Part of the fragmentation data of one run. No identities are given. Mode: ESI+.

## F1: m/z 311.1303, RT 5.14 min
ions = {
    311.1260: 100,
    142.9368: 48,
    292.2462: 14,
    211.1370: 13,
    171.1119: 11,
    251.0426: 10,
    185.0174: 9,
    223.0656: 9,
    293.2114: 9
}

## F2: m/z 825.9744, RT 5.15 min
ions = {
    825.9651: 100,
    822.0176: 17,
    693.9377: 15,
    357.9001: 14,
    263.9017: 13,
    366.9574: 13,
    272.9321: 13,
    175.9902: 12,
    187.9766: 12,
    581.9455: 12,
    484.3560: 11,
    470.9165: 11,
    183.9147: 11,
    563.9843: 11
}

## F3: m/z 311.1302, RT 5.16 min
ions = {
    311.1270: 100,
    142.9356: 42,
    149.0216: 18,
    143.9331: 14,
    230.1856: 14,
    309.1271: 12,
    266.2574: 10,
    190.9977: 9,
    288.0164: 9,
    293.1755: 5,
    105.9459: 2
}

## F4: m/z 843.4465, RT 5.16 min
ions = {
    311.1259: 100,
    312.1288: 20,
    142.9377: 14,
    577.2836: 4,
    329.1336: 3,
    236.0979: 2,
    290.1782: 2,
    352.1582: 2,
    313.1216: 2,
    240.2373: 2,
    392.1041: 2
}

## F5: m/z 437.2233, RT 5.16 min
ions = {
    357.2593: 100,
    358.2623: 24,
    437.2201: 16,
    327.1079: 7,
    359.2805: 7,
    136.9140: 7,
    336.3016: 7,
    343.1303: 6,
    192.0938: 6,
    265.0607: 6,
    295.1891: 6,
    357.0801: 5,
    357.1779: 5,
    243.0489: 5
}

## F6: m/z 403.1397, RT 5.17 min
ions = {
    398.1529: 100,
    211.9278: 78,
    380.1330: 66,
    382.1484: 65,
    259.1352: 60,
    341.1355: 58,
    300.1550: 57,
    400.3423: 54,
    346.1345: 51,
    203.9166: 50,
    193.9199: 48,
    398.1218: 47,
    134.9860: 46,
    117.9313: 44
}

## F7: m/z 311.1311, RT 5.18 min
ions = {
    311.1265: 100,
    142.9375: 40,
    201.8675: 11,
    282.7357: 10,
    142.8133: 8,
    147.1016: 7,
    295.1789: 5,
    307.9842: 3,
    146.0705: 3
}

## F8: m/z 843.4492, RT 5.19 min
ions = {
    311.1270: 100,
    312.1287: 27,
    142.9365: 12,
    313.1227: 11,
    142.9577: 3,
    290.1512: 3,
    289.1420: 2,
    311.7425: 2,
    578.2432: 2
}

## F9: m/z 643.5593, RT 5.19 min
ions = {
    609.4948: 100,
    626.5250: 60,
    305.9041: 51,
    591.4799: 48,
    304.9091: 45,
    611.5145: 43,
    232.9259: 41,
    398.1239: 41,
    371.3233: 40,
    468.1252: 35,
    272.2258: 34,
    315.1278: 33,
    456.0591: 33,
    355.3189: 32
}

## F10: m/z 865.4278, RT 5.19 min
ions = {
    599.2632: 100,
    600.2656: 44,
    311.1260: 42,
    312.1312: 21,
    601.2708: 19,
    602.2584: 16,
    313.1227: 11,
    142.9369: 10,
    169.1941: 10,
    329.1407: 10,
    353.0272: 8,
    736.9380: 8,
    278.9078: 8,
    201.9693: 8
}

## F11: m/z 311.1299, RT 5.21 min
ions = {
    311.1260: 100,
    142.9358: 24,
    146.0752: 9,
    177.0555: 8,
    294.1165: 7,
    144.9471: 6,
    192.0275: 1
}

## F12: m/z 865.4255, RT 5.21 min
ions = {
    599.2611: 100,
    600.2631: 42,
    142.9362: 39,
    601.2607: 37,
    311.1270: 34,
    449.1590: 13,
    615.3336: 13,
    175.9769: 12,
    437.2084: 11,
    366.1840: 11,
    378.8647: 11,
    222.9259: 11,
    515.1245: 11,
    256.9248: 11
}

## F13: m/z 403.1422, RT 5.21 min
ions = {
    113.9634: 100,
    380.1183: 62,
    305.1077: 60,
    362.1122: 60,
    300.1563: 58,
    398.1342: 54,
    211.9319: 52,
    145.9622: 45,
    154.9257: 44,
    193.9179: 44,
    282.1515: 43,
    301.1709: 42,
    131.9516: 40,
    321.0884: 39
}

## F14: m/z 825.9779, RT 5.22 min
ions = {
    693.9539: 100,
    355.9111: 96,
    153.0122: 81,
    359.8792: 70,
    243.9027: 66,
    266.8844: 65,
    359.9057: 65,
    677.9770: 65,
    257.9912: 64,
    173.9476: 62,
    190.9564: 62,
    234.9740: 62,
    263.8990: 62,
    272.9386: 62
}

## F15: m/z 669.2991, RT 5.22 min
ions = {
    113.9613: 100,
    193.9201: 68,
    211.9306: 68,
    403.1429: 64,
    398.1266: 63,
    311.1374: 60,
    363.1090: 56,
    364.1079: 49,
    241.1286: 47,
    421.1407: 46,
    131.9779: 39,
    400.1291: 38,
    309.8972: 37,
    491.3085: 37
}

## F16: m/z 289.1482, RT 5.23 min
ions = {
    158.1096: 100,
    241.2344: 89,
    286.2866: 88,
    144.1003: 77,
    274.2221: 75,
    121.9519: 73,
    251.1560: 70,
    287.1028: 70,
    181.1243: 66,
    229.1934: 59,
    262.1306: 30,
    260.8307: 16
}

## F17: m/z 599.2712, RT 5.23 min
ions = {
    599.2635: 100,
    142.9441: 73,
    311.1272: 34,
    290.1477: 33,
    199.9833: 31,
    214.1226: 30,
    330.1739: 30,
    335.2000: 27,
    139.1419: 25,
    183.9633: 25,
    441.2701: 24,
    357.2606: 22,
    313.1202: 20,
    208.9856: 19
}

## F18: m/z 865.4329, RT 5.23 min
ions = {
    599.2608: 100,
    600.2596: 46,
    311.1258: 37,
    599.3337: 14,
    142.9374: 13,
    179.9773: 11,
    601.2651: 11,
    312.1676: 10,
    312.1324: 10,
    781.5236: 10,
    140.9598: 9,
    528.0528: 9,
    536.3976: 9,
    862.9582: 9
}

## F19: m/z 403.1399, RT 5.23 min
ions = {
    380.1183: 100,
    193.9196: 73,
    398.1291: 61,
    136.9186: 48,
    362.1047: 44,
    363.1050: 40,
    346.1334: 36,
    400.8321: 36,
    364.1468: 34,
    341.1264: 34,
    211.9305: 30,
    323.1182: 29,
    113.9643: 28,
    97.9923: 27
}

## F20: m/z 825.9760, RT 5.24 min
ions = {
    245.8972: 100,
    357.9138: 64,
    447.9147: 60,
    581.9379: 57,
    146.9833: 48,
    227.9270: 46,
    284.8911: 43,
    237.0834: 40,
    266.8779: 40,
    244.8826: 38,
    304.9188: 36,
    200.9384: 36,
    453.9368: 36,
    579.9240: 35
}

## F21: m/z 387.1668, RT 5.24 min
ions = {
    341.1269: 100,
    305.1128: 63,
    364.1393: 59,
    136.9187: 56,
    323.1227: 56,
    154.9257: 32,
    175.0120: 30,
    209.1812: 29,
    157.0780: 28,
    349.8837: 28,
    331.1482: 27,
    276.8247: 26,
    306.1140: 26,
    192.8722: 26
}

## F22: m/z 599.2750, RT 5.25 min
ions = {
    311.1262: 100,
    290.1391: 59,
    399.2045: 52,
    142.9346: 49,
    144.9279: 47,
    289.1385: 47,
    597.3477: 47,
    385.1884: 45,
    585.0735: 45,
    323.9379: 44,
    313.1071: 41,
    368.1689: 41,
    597.2358: 40,
    279.9355: 36
}

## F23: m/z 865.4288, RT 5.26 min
ions = {
    599.2602: 100,
    142.9397: 45,
    311.1271: 41,
    600.2606: 32,
    601.2612: 26,
    256.9376: 15,
    312.1268: 14,
    241.1047: 14,
    329.1250: 13,
    601.3092: 12,
    181.9823: 12,
    289.1419: 12,
    631.2797: 12,
    277.9511: 11
}

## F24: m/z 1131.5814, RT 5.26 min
ions = {
    599.2578: 100,
    311.1247: 73,
    289.1443: 35,
    312.1305: 28,
    600.2627: 26,
    313.1271: 16,
    691.1118: 12,
    355.2326: 12,
    300.8893: 12,
    298.8824: 11,
    585.0109: 11,
    290.1443: 11,
    274.9013: 11,
    142.9364: 10
}

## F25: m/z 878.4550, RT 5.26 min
ions = {
    341.1346: 100,
    421.0801: 86,
    190.9529: 54,
    136.9207: 52,
    323.1233: 52,
    439.1000: 50,
    509.3224: 49,
    311.1304: 40,
    360.1662: 40,
    154.9325: 39,
    215.9960: 39,
    423.0865: 39,
    288.9254: 37,
    306.1083: 35
}

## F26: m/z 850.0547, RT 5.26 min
ions = {
    807.9929: 100,
    809.0349: 60,
    850.0486: 55,
    315.2302: 39,
    438.1159: 32,
    215.1517: 28,
    245.9393: 28,
    522.2164: 28,
    313.1130: 27,
    676.0150: 26,
    357.2606: 24,
    142.9380: 23,
    230.9258: 23,
    240.2342: 22
}

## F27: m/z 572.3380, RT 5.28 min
ions = {
    289.1448: 100,
    311.1245: 91,
    357.2551: 28,
    569.3032: 23,
    238.9098: 22,
    359.2868: 22,
    142.9343: 22,
    251.0953: 21,
    291.1430: 21,
    233.0898: 19,
    120.9573: 19,
    445.7874: 18,
    174.1130: 17,
    341.1428: 17
}

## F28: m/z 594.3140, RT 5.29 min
ions = {
    312.1340: 100,
    327.0991: 84,
    311.1242: 64,
    142.9346: 36,
    594.3119: 36,
    149.0969: 33,
    290.1409: 33,
    325.2463: 31,
    482.0596: 31,
    329.1334: 29,
    408.8270: 28,
    493.4498: 28,
    289.1385: 27,
    313.1246: 26
}

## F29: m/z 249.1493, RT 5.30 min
ions = {
    249.1455: 100,
    203.9308: 14,
    247.1609: 14,
    244.2415: 13,
    169.1213: 12,
    117.0814: 12,
    206.0561: 12
}

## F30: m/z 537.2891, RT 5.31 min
ions = {
    311.1254: 100,
    142.9400: 13,
    313.1246: 12,
    417.2503: 12,
    287.1423: 11,
    150.1264: 11,
    393.2080: 10,
    469.2191: 10,
    289.1317: 10,
    291.0567: 10,
    249.1576: 9,
    369.1523: 9,
    329.1370: 9,
    312.3364: 7
}

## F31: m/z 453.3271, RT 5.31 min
ions = {
    227.1633: 100,
    209.1534: 58,
    153.1251: 29,
    149.1333: 20,
    228.1660: 19,
    210.1525: 18,
    97.0623: 11,
    177.1268: 10,
    135.1134: 10,
    107.0830: 9,
    109.0640: 8,
    93.0684: 6,
    153.0956: 6,
    150.1410: 6
}

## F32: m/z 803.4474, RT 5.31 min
ions = {
    311.1265: 100,
    312.1240: 24,
    537.2874: 21,
    142.9390: 17,
    538.2811: 16,
    249.1494: 15,
    539.3330: 15,
    262.0661: 14,
    329.1287: 13,
    144.9327: 13,
    313.1192: 12,
    541.1413: 12,
    507.2292: 11,
    126.9462: 10
}

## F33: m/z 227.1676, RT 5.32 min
ions = {
    209.1520: 100,
    149.1308: 90,
    153.1254: 86,
    177.1263: 66,
    135.1140: 64,
    195.1360: 36,
    151.1091: 27,
    150.1339: 22,
    210.1555: 22,
    139.0748: 21,
    153.0883: 18,
    227.1643: 14,
    136.1171: 14,
    97.0627: 12
}

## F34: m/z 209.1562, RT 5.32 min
ions = {
    135.1161: 100,
    209.1570: 48,
    149.1300: 46,
    107.0807: 45,
    153.0910: 38,
    91.0539: 24,
    133.0993: 24,
    93.0817: 24,
    128.1012: 23,
    177.1270: 20,
    150.1324: 20,
    167.1476: 15,
    195.1311: 12,
    141.0851: 9
}

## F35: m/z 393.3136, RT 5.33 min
ions = {
    393.3089: 100,
    290.2466: 13,
    311.1264: 10,
    335.3010: 6,
    268.2607: 6,
    203.9735: 5,
    255.2183: 4,
    378.1720: 4,
    113.9378: 4,
    109.0987: 3,
    149.0362: 3,
    201.9750: 3,
    391.2890: 3,
    136.0702: 3
}

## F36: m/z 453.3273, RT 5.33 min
ions = {
    135.1156: 100,
    186.1649: 91,
    413.1313: 48,
    187.1644: 45,
    187.0366: 44,
    293.1347: 40,
    195.1700: 39,
    209.1526: 39,
    142.1175: 38,
    313.2410: 38,
    215.1255: 37,
    372.3324: 37,
    151.1080: 36,
    168.1446: 35
}

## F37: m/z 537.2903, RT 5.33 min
ions = {
    311.1233: 100,
    406.8422: 30,
    122.0946: 29,
    251.1120: 23,
    311.9042: 22,
    289.1319: 21,
    312.1327: 21,
    349.1052: 20,
    121.0986: 18,
    313.1231: 18,
    311.2404: 14,
    446.2962: 10,
    110.0527: 3
}

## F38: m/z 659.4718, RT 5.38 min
ions = {
    393.3082: 100,
    394.3117: 29,
    268.2615: 11,
    335.3057: 10,
    126.0521: 7,
    336.3032: 6,
    290.2458: 6,
    291.2472: 5,
    269.2695: 4,
    394.2627: 4,
    359.1477: 3,
    395.3116: 3,
    257.9979: 2,
    121.9762: 2
}

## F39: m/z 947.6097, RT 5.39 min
ions = {
    681.4430: 100,
    268.2627: 49,
    335.3010: 37,
    290.2428: 30,
    682.4537: 29,
    269.2619: 28,
    683.4452: 23,
    393.3048: 22,
    394.3166: 22,
    944.9760: 20,
    684.4456: 17,
    943.9738: 16,
    372.3253: 12,
    336.3073: 11
}

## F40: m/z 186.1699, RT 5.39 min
ions = {
    186.1660: 100,
    128.1045: 26,
    128.9495: 23,
    144.1076: 23,
    142.0630: 21,
    156.1717: 21,
    170.9481: 20,
    156.1170: 19,
    155.9778: 18,
    145.9527: 18,
    167.0731: 14,
    168.1344: 11
}

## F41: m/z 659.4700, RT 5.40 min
ions = {
    393.3091: 100,
    394.3124: 27,
    335.3094: 13,
    268.2609: 12,
    290.2402: 7,
    158.9240: 7,
    336.3128: 6,
    277.9186: 6,
    383.1452: 6,
    298.8552: 6,
    395.3261: 5,
    562.1198: 5,
    263.8863: 5,
    578.2692: 5
}

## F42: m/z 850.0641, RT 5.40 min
ions = {
    313.1194: 100,
    807.9976: 90,
    228.9106: 47,
    676.0015: 46,
    718.8423: 41,
    808.9970: 39,
    142.9395: 38,
    315.1245: 37,
    549.4917: 34,
    375.9582: 33,
    676.9730: 33,
    449.9568: 32,
    315.2305: 31,
    316.2382: 30
}

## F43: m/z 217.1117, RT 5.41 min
ions = {
    200.1017: 100,
    197.1823: 55
}

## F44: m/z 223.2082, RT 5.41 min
ions = {
    223.2054: 100,
    207.0583: 52,
    205.0814: 32,
    185.1095: 31,
    201.1248: 27,
    141.9563: 25,
    203.7975: 25,
    181.0924: 25,
    143.9500: 22,
    121.1184: 22,
    159.9718: 21,
    165.1624: 20,
    119.0816: 20,
    146.9569: 10
}

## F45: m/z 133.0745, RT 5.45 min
ions = {
    133.0738: 100,
    118.0508: 39,
    115.9615: 19,
    129.1326: 19,
    113.9697: 17,
    116.1040: 17
}

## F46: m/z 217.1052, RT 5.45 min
ions = {
    217.1027: 100,
    161.1366: 15,
    215.0907: 13,
    201.1615: 10
}

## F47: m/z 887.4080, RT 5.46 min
ions = {
    311.1243: 100,
    599.2689: 55,
    204.9127: 36,
    311.1530: 29,
    621.5100: 29,
    280.8522: 28,
    452.9588: 28,
    142.9325: 27,
    144.9306: 25,
    315.1212: 24,
    601.2552: 24,
    383.8195: 24,
    844.9866: 24,
    639.3303: 23
}

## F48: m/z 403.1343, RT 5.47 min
ions = {
    113.9633: 100,
    321.0751: 62,
    211.9287: 44,
    398.1297: 41,
    364.1313: 39,
    103.0293: 38,
    136.9197: 37,
    283.1478: 35,
    364.1959: 35,
    364.1573: 35,
    298.2675: 34,
    319.0826: 33,
    357.0983: 33,
    342.1327: 33
}

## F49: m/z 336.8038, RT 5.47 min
ions = {
    319.7690: 100,
    313.7804: 56,
    282.2612: 53,
    328.2831: 52,
    318.7770: 50,
    211.1026: 49,
    319.2800: 48,
    328.7911: 42,
    335.2885: 39,
    317.2122: 37,
    317.1697: 36,
    221.1236: 33,
    296.7299: 28,
    327.7853: 26
}

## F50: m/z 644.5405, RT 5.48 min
ions = {
    644.5356: 100,
    390.1135: 19,
    285.8966: 19,
    151.0839: 18,
    625.2260: 18,
    350.2218: 18,
    309.8662: 17,
    437.1842: 17,
    590.3033: 16,
    433.1827: 16,
    600.2700: 16,
    380.1562: 15,
    640.9009: 15,
    641.5358: 15
}

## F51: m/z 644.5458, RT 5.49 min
ions = {
    644.5394: 100,
    609.5001: 36,
    611.4871: 34,
    601.3286: 32,
    362.1067: 31,
    591.4595: 31,
    610.5613: 29,
    499.2759: 28,
    628.5288: 28,
    155.0078: 27,
    526.2904: 26,
    431.1229: 25,
    548.3035: 25,
    306.8892: 23
}

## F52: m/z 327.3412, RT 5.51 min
ions = {
    268.2600: 100,
    327.3365: 90,
    269.2655: 39,
    312.1262: 16,
    287.1330: 13,
    285.2906: 13,
    199.1658: 11,
    188.1735: 9,
    309.1628: 7,
    284.2641: 6,
    324.6595: 6,
    311.1252: 5,
    269.8318: 4,
    325.1538: 3
}

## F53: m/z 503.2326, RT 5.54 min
ions = {
    423.3280: 100,
    483.8228: 49,
    284.1768: 40,
    142.9420: 39,
    229.2122: 39,
    133.0857: 37,
    283.1914: 37,
    335.2085: 37,
    400.2953: 37,
    419.1801: 37,
    347.2864: 35,
    195.1175: 34,
    355.1508: 33,
    399.2689: 32
}

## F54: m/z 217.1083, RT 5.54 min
ions = {
    217.1047: 100,
    215.0879: 13,
    146.3017: 2
}

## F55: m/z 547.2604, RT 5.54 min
ions = {
    142.9373: 100,
    467.3602: 74,
    437.2800: 62,
    538.5027: 58,
    385.1580: 56,
    508.9975: 56,
    427.3180: 53,
    115.9519: 52,
    266.1021: 52,
    444.2899: 52,
    379.2607: 50,
    443.2881: 49,
    335.2158: 47,
    468.3026: 45
}

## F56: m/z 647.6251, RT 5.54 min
ions = {
    253.2144: 100,
    336.3059: 81,
    335.3011: 71,
    268.2654: 48,
    254.2115: 40,
    644.2897: 31,
    313.3181: 29,
    357.1786: 24,
    155.9730: 22,
    337.3028: 22,
    314.3341: 21,
    269.2647: 21,
    336.3388: 21,
    142.9373: 20
}

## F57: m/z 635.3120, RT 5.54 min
ions = {
    635.3083: 100,
    355.1493: 18,
    516.3624: 16,
    158.8991: 15,
    239.0882: 14,
    515.3641: 12,
    311.1391: 10,
    597.3293: 9,
    357.1560: 9,
    199.1208: 8,
    309.1956: 8,
    240.1699: 8,
    339.2498: 8,
    151.0315: 8
}

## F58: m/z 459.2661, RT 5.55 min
ions = {
    379.3035: 100,
    380.3141: 21,
    239.1457: 17,
    420.1787: 14,
    405.1309: 13,
    133.0674: 12,
    173.1537: 12,
    392.3413: 11,
    414.1518: 11,
    213.0500: 11,
    227.1288: 11,
    185.1910: 10,
    294.8820: 10,
    378.9159: 10
}

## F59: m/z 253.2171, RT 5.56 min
ions = {
    209.1555: 100,
    107.0693: 92,
    99.0392: 51
}

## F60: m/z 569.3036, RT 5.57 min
ions = {
    489.3380: 100,
    490.3397: 53,
    491.3509: 13,
    489.1897: 10,
    207.0944: 7,
    487.3826: 7,
    228.0804: 6,
    490.5991: 5,
    489.5683: 4,
    365.1151: 4,
    401.3026: 4,
    467.3465: 4,
    486.6581: 4,
    363.9298: 4
}

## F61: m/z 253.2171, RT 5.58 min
ions = {
    253.2142: 100,
    208.2011: 22,
    184.0983: 22,
    163.0746: 21,
    197.1067: 21,
    159.1171: 20,
    219.2072: 20,
    172.1024: 3
}

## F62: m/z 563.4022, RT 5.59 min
ions = {
    253.2128: 100,
    254.2160: 22,
    225.1836: 15,
    255.1960: 14,
    135.1132: 13,
    485.3901: 12,
    193.0990: 11,
    252.7922: 11,
    256.2619: 11,
    329.1949: 11,
    333.1748: 11,
    379.3065: 10,
    484.3802: 10,
    254.7448: 10
}

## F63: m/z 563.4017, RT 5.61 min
ions = {
    253.2150: 100,
    254.2173: 20,
    253.1308: 11,
    383.1370: 9,
    231.2253: 9,
    561.2609: 9,
    333.1690: 8,
    501.3935: 8,
    255.2154: 8,
    342.1395: 8,
    561.4589: 8,
    170.1917: 8,
    561.2185: 8,
    256.2650: 7
}

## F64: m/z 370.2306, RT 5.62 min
ions = {
    268.2647: 100,
    269.2629: 11,
    253.2182: 9,
    282.2942: 8,
    101.0613: 7,
    352.2163: 7,
    169.1969: 7,
    211.2035: 7,
    368.1666: 7,
    350.1473: 6,
    263.1044: 6,
    270.2791: 6,
    291.2605: 6,
    355.1560: 6
}

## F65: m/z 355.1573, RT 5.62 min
ions = {
    170.1917: 100,
    304.2490: 85,
    338.2127: 85,
    314.3053: 78,
    253.7390: 76,
    309.1585: 73,
    331.3174: 69,
    353.1355: 60,
    276.1994: 55,
    231.2374: 53,
    295.2848: 51,
    142.9370: 35,
    345.6893: 29
}

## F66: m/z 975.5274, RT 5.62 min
ions = {
    355.1532: 100,
    356.1555: 15,
    585.3737: 11,
    586.3781: 6,
    357.1486: 6,
    142.9350: 4,
    737.6125: 3,
    373.1608: 3,
    587.3752: 2,
    583.3585: 2,
    355.2695: 2,
    397.1742: 2
}

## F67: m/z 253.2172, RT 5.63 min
ions = {
    253.2151: 100,
    107.0815: 17,
    234.1451: 17,
    251.2442: 16,
    238.2520: 13,
    234.1908: 10
}

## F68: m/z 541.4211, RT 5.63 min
ions = {
    169.1945: 100,
    231.2318: 71,
    113.1309: 25,
    231.1889: 19,
    144.0740: 18,
    507.4935: 16,
    524.3190: 14,
    213.2267: 13,
    232.2284: 13,
    464.2326: 13,
    170.2016: 13,
    171.1300: 12,
    333.0073: 11,
    355.1762: 10
}

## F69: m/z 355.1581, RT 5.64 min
ions = {
    142.9346: 100,
    153.1722: 91,
    313.1844: 85,
    277.0465: 83,
    237.2396: 77,
    331.2992: 77,
    144.9974: 75,
    353.2551: 70,
    295.1650: 62,
    353.2102: 62,
    107.0836: 58,
    286.1081: 58,
    331.1906: 55,
    259.2103: 51
}

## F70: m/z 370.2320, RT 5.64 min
ions = {
    268.2620: 100,
    269.2652: 29,
    270.2855: 11,
    344.2737: 9,
    253.2138: 8,
    133.0946: 8,
    211.1976: 8,
    231.2282: 7,
    282.2740: 7,
    291.2672: 7,
    350.1382: 7,
    295.1924: 6,
    292.1950: 6,
    368.1360: 6
}

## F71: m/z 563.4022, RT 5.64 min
ions = {
    253.2145: 100,
    254.2188: 39,
    124.1281: 22,
    331.9659: 20,
    133.0716: 17,
    296.1915: 15,
    275.2543: 14,
    485.4161: 13,
    334.1702: 12,
    255.2149: 11,
    383.1135: 11,
    333.1707: 10,
    311.2015: 9,
    254.7478: 9
}

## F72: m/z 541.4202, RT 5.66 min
ions = {
    231.2275: 100,
    169.1940: 84,
    232.2323: 77,
    521.3162: 48,
    507.9956: 47,
    311.2085: 45,
    498.4989: 45,
    251.0740: 41,
    113.1310: 39,
    127.1458: 39,
    175.1385: 37,
    312.1956: 35,
    142.9988: 35,
    233.0563: 32
}

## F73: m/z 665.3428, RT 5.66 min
ions = {
    355.1517: 100,
    356.1554: 23,
    142.9390: 10,
    357.1501: 7,
    503.4192: 5,
    511.4142: 4,
    157.9770: 3,
    604.8210: 3,
    355.2474: 3,
    105.0099: 3,
    227.1525: 3,
    133.0831: 3,
    355.0974: 3,
    358.1486: 3
}

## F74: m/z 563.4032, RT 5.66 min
ions = {
    253.2136: 100,
    254.2124: 32,
    255.2287: 16,
    133.0739: 15,
    136.1165: 12,
    222.1422: 12,
    334.1738: 10,
    186.7726: 9,
    185.1797: 8,
    238.0094: 7,
    287.1895: 7,
    521.8525: 6,
    231.0830: 4
}

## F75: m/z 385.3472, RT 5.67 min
ions = {
    282.2770: 100,
    283.2818: 48,
    385.3439: 33,
    381.3202: 20,
    367.0906: 18,
    383.1369: 18,
    135.1154: 18,
    202.9658: 15,
    213.1453: 15,
    254.2114: 14,
    350.1466: 13,
    201.9776: 12,
    368.1474: 12,
    284.2834: 12
}

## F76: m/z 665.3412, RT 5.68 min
ions = {
    355.1528: 100,
    356.1586: 30,
    142.9364: 11,
    357.1493: 10,
    291.2399: 6,
    504.4229: 5,
    275.1956: 4,
    105.0099: 3,
    355.2085: 3,
    665.3478: 3,
    505.4133: 3,
    585.4005: 3,
    373.1601: 3,
    277.1160: 3
}

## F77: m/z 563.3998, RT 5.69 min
ions = {
    253.2119: 100,
    254.2218: 25,
    239.1435: 14,
    255.2212: 13,
    561.3926: 13,
    169.1962: 12,
    239.2328: 11,
    243.2380: 10,
    272.2124: 10,
    103.9035: 9,
    227.0175: 9,
    406.1277: 5
}

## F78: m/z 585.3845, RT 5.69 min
ions = {
    355.1535: 100,
    428.3847: 28,
    428.8779: 25,
    357.1514: 24,
    272.2387: 23,
    358.1522: 22,
    374.2504: 21,
    356.1614: 19,
    371.2885: 19,
    551.3162: 18,
    245.1908: 18,
    511.2837: 17,
    227.1225: 17,
    375.1402: 17
}

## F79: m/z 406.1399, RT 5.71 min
ions = {
    367.1429: 100,
    303.1602: 99,
    225.1527: 55,
    301.1606: 44,
    227.2036: 43,
    241.1479: 43,
    403.7455: 43,
    365.1098: 42,
    128.9607: 39,
    112.9670: 39,
    304.1618: 39,
    181.0333: 38,
    154.9851: 37,
    195.0448: 37
}

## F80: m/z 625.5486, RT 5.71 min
ions = {
    625.5413: 100,
    608.5114: 59,
    609.5192: 55,
    312.1922: 42,
    169.1921: 35,
    231.2404: 27,
    590.5045: 26,
    593.4827: 25,
    527.2300: 20,
    170.1943: 18,
    311.1770: 18,
    581.3829: 18,
    232.2278: 17,
    592.4894: 17
}

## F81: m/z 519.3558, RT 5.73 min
ions = {
    519.3517: 100,
    437.2210: 33,
    357.1818: 25,
    308.0471: 22,
    311.2930: 21,
    428.1897: 21,
    301.7549: 20,
    482.1821: 20,
    277.1461: 18,
    517.3309: 18,
    209.7544: 10
}

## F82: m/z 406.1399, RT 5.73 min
ions = {
    349.1389: 100,
    303.1622: 98,
    285.1511: 62,
    286.1520: 55,
    383.1274: 55,
    132.9570: 47,
    365.1017: 47,
    305.1796: 39,
    154.9307: 37,
    205.0662: 37,
    142.9799: 35,
    367.1487: 35,
    243.1762: 34,
    385.1573: 34
}

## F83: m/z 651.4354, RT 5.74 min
ions = {
    506.4544: 100,
    254.2147: 94,
    339.2565: 94,
    127.1458: 92,
    355.1427: 89,
    505.4295: 86,
    535.3159: 83,
    648.0781: 83,
    649.6088: 83,
    613.9724: 72,
    633.4114: 56,
    648.2504: 56,
    339.1649: 50
}

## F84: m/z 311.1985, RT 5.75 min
ions = {
    268.2647: 100,
    239.2237: 41,
    271.2516: 34,
    269.2671: 34,
    127.1459: 33,
    143.0013: 32,
    113.1279: 29,
    260.7408: 29,
    135.0439: 27,
    267.9225: 27,
    281.7596: 24,
    124.9876: 24,
    283.2814: 24,
    209.1525: 22
}

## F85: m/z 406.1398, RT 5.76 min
ions = {
    344.1841: 100,
    367.1442: 81,
    403.7636: 81,
    303.1625: 71,
    241.1449: 63,
    350.1432: 59,
    152.0219: 54,
    337.1378: 54,
    385.1488: 54,
    386.1577: 54,
    401.1131: 54,
    326.1801: 53,
    383.1216: 53,
    169.0644: 52
}

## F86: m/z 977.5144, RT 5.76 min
ions = {
    355.1523: 100,
    356.1539: 35,
    357.1470: 18,
    585.3737: 10,
    586.3729: 7,
    142.9353: 6,
    358.1486: 4,
    373.1575: 4,
    587.3616: 4,
    898.5355: 4,
    253.0644: 3,
    253.2195: 3,
    429.1290: 3,
    878.5592: 3
}

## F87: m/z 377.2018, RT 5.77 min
ions = {
    297.2395: 100,
    298.2450: 14,
    253.2165: 10,
    254.2159: 8,
    377.2003: 7,
    255.2150: 2,
    353.1767: 2,
    335.1568: 2
}

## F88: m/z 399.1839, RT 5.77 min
ions = {
    399.1789: 100,
    356.1546: 23,
    380.3496: 15,
    164.9731: 14,
    296.2971: 13,
    144.9327: 12,
    243.2071: 11,
    357.1445: 11,
    357.1602: 11,
    299.1680: 10,
    143.8615: 10,
    297.3064: 9,
    119.1032: 8,
    126.9798: 8
}

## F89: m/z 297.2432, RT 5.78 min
ions = {
    297.2430: 100,
    177.1668: 17,
    279.2402: 17,
    156.1069: 15,
    281.0452: 14,
    277.2620: 14,
    254.2749: 13,
    279.9655: 12,
    239.2360: 12,
    282.0602: 9,
    119.0837: 8,
    279.9422: 7,
    131.1027: 4
}

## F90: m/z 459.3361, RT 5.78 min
ions = {
    355.2138: 100,
    434.1516: 100,
    319.2755: 90,
    377.2283: 74,
    377.1924: 67,
    109.0675: 64,
    397.1993: 62,
    457.3050: 62,
    253.1941: 60,
    399.1824: 58,
    315.1454: 56,
    383.0942: 55,
    440.1382: 52,
    353.1991: 49
}

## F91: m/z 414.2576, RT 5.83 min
ions = {
    275.2579: 100,
    355.2151: 91,
    187.0262: 57,
    107.0685: 49,
    276.2610: 25,
    356.2219: 16,
    124.9902: 7,
    357.2159: 7,
    189.0282: 5,
    395.1697: 5,
    381.1455: 4,
    205.0314: 4,
    169.1963: 4,
    108.0770: 4
}

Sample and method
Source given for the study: Homo sapiens
Instrument: maXis
Preparation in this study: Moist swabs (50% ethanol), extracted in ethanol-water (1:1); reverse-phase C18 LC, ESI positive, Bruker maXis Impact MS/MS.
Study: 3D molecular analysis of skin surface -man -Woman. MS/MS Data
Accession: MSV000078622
